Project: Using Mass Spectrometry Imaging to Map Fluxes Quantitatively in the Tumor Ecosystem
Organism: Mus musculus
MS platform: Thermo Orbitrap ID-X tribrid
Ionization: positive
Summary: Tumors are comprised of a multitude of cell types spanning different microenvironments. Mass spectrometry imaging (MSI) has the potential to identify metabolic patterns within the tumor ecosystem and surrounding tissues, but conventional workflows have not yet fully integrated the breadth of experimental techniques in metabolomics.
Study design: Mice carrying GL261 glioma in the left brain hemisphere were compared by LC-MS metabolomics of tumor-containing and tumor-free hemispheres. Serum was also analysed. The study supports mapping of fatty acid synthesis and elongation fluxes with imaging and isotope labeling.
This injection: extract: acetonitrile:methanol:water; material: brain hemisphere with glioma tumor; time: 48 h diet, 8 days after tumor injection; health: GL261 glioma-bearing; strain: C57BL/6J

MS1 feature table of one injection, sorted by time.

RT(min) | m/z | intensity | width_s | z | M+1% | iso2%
9.89 | 151.061 | 4.1e3 | 21 | - | - | -
9.89 | 180.102 | 1.7e3 | 16 | - | - | -
9.92 | 552.885 | 2.3e3 | 18 | - | - | -
9.92 | 217.998 | 2.3e3 | 10 | - | - | -
9.92 | 116.037 | 1.5e3 | 12 | - | - | -
9.95 | 236.938 | 6.5e4 | 284 | - | - | -
9.95 | 212.092 | 3.7e4 | 23 | - | - | -
9.95 | 236.934 | 9.3e3 | 53 | - | - | -
9.95 | 396.887 | 6.0e3 | 188 | - | - | -
9.95 | 553.846 | 4.3e3 | 67 | - | - | -
9.95 | 160.097 | 2.0e3 | 23 | - | - | -
9.98 | 87.044 | 9.7e3 | 25 | - | - | -
9.98 | 123.100 | 7.5e3 | 33 | - | - | -
9.98 | 72.081 | 4.9e3 | 8 | - | - | -
9.98 | 145.985 | 4.5e3 | 89 | - | - | -
9.98 | 714.894 | 2.9e3 | 20 | - | - | -
9.98 | 97.065 | 2.7e3 | 104 | - | - | -
9.98 | 186.124 | 1.8e3 | 12 | - | - | -
10.02 | 79.042 | 6.3e4 | 25 | - | - | -
10.02 | 81.045 | 5.8e4 | 14 | - | - | -
10.02 | 138.091 | 2.2e4 | 239 | - | - | -
10.02 | 177.975 | 1.2e4 | 29 | - | - | -
10.02 | 114.091 | 9.3e3 | 14 | - | - | -
10.02 | 93.040 | 8.4e3 | 8 | - | - | -
10.02 | 103.075 | 6.8e3 | 16 | - | - | -
10.02 | 95.060 | 6.8e3 | 37 | - | - | -
10.02 | 195.123 | 4.3e3 | 14 | - | - | -
10.02 | 629.838 | 3.0e3 | 25 | - | - | -
10.02 | 108.068 | 2.9e3 | 10 | - | - | -
10.02 | 198.149 | 2.8e3 | 74 | - | - | -
10.02 | 204.089 | 2.7e3 | 31 | - | - | -
10.02 | 252.144 | 2.5e3 | 27 | - | - | -
10.02 | 375.921 | 2.2e3 | 20 | - | - | -
10.02 | 80.024 | 1.7e3 | 14 | - | - | -
10.02 | 100.024 | 1.6e3 | 25 | - | - | -
10.05 | 178.975 | 1.4e4 | 14 | - | - | -
10.05 | 121.086 | 9.1e3 | 18 | - | - | -
10.05 | 131.118 | 7.4e3 | 65 | - | - | -
10.05 | 132.102 | 6.6e3 | 43 | - | - | -
10.05 | 214.927 | 5.8e3 | 39 | - | - | -
